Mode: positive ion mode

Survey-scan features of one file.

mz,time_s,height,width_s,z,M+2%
128.956,664,3.2e1,4,-,-
100.014,664,1.0e1,11,-,-
113.019,665,1.6e1,20,-,-
117.965,665,8.1e0,7,-,-
506.268,665,6.1e0,4,-,-
245.897,665,5.6e0,5,-,-
139.995,665,3.7e1,15,-,-
469.244,666,7.2e0,6,-,-
580.292,666,1.7e1,5,-,-
112.525,666,1.5e1,4,-,-
337.286,666,1.3e1,4,-,-
143.966,667,2.2e1,8,-,-
186.963,667,1.9e1,4,-,-
111.987,667,1.7e1,4,-,-
101.081,667,8.1e0,5,-,-
182.988,667,3.8e1,4,-,-
479.304,667,3.7e1,6,-,-
241.894,667,2.0e1,4,-,-
144.986,667,1.0e1,3,-,-
111.525,668,3.0e1,11,-,-
581.303,668,7.1e0,6,-,-
471.167,668,5.1e0,4,-,-
128.957,668,2.6e1,5,-,-
224.000,668,8.0e0,6,-,-
164.005,668,4.1e0,3,-,-
632.195,669,1.1e1,6,-,-
287.634,670,7.0e0,7,-,-
102.034,670,6.1e0,4,-,-
479.316,670,2.7e1,6,-,-
580.292,670,1.8e1,4,-,-
633.205,670,1.7e1,6,-,-
127.976,670,5.1e0,4,-,-
158.970,671,3.9e1,17,-,-
635.230,671,2.1e1,4,-,-
184.991,671,2.0e1,5,-,-
241.896,672,1.6e1,3,-,-
201.011,672,1.6e1,3,-,-
158.966,672,4.3e1,6,-,-
128.957,673,2.7e1,4,-,-
619.247,673,7.1e0,4,-,-
125.969,673,6.1e0,5,-,-
282.237,673,5.1e0,5,-,-
130.971,673,2.0e1,8,-,-
241.891,673,2.0e1,6,-,-
243.892,673,5.1e0,5,-,-
139.993,674,3.1e1,7,-,-
523.304,674,1.8e1,3,-,-
497.310,674,1.2e1,5,-,-
101.509,674,1.0e1,5,-,-
114.018,674,5.6e0,3,-,-
144.995,674,5.2e0,6,-,-
155.002,674,2.9e1,3,-,-
182.985,674,2.8e1,5,-,-
165.991,674,1.3e1,6,-,-
469.132,674,9.7e0,9,-,-
182.993,675,2.6e1,4,-,-
140.960,675,9.1e0,10,-,-
527.242,675,1.6e1,4,-,-
102.097,675,1.2e1,4,-,-
115.969,676,2.5e1,13,-,-
506.261,676,1.1e1,4,-,-
354.284,676,8.1e0,4,-,-
114.979,676,6.1e0,7,-,-
291.225,676,4.7e0,5,-,-
565.185,676,7.1e0,3,-,-
505.269,677,3.5e1,8,-,-
143.966,677,3.0e1,7,-,-
558.176,677,1.6e1,5,-,-
335.177,677,4.1e0,5,-,-
229.059,677,1.2e1,4,-,-
100.014,677,9.1e0,13,-,-
527.253,678,1.9e1,6,-,-
130.976,678,1.6e1,2,-,-
259.212,679,1.1e1,5,-,-
488.259,679,2.7e1,5,-,-
128.957,679,2.5e1,3,-,-
154.999,679,2.4e1,7,-,-
144.991,680,9.1e0,7,-,-
115.973,680,1.8e1,11,-,-
145.962,680,1.1e1,4,-,-
229.064,681,9.1e0,4,-,-
490.270,681,7.1e0,7,-,-
102.135,681,5.8e0,3,-,-
506.259,681,5.1e0,5,-,-
529.262,682,1.1e1,4,-,-
243.894,682,9.1e0,4,-,-
163.995,682,5.1e0,4,-,-
101.079,682,1.0e1,5,-,-
637.210,682,9.1e0,6,-,-
633.213,683,1.4e1,4,-,-
110.023,683,3.6e1,13,-,-
117.965,683,1.3e1,2,-,-
523.267,683,1.2e1,4,-,-
145.953,684,1.5e1,4,-,-
158.004,684,6.1e0,6,-,-
153.984,684,5.1e0,6,-,-
184.993,684,3.1e1,6,-,-
452.248,684,2.5e1,4,-,-
469.247,685,3.4e1,11,-,-
113.020,685,2.0e1,11,-,-
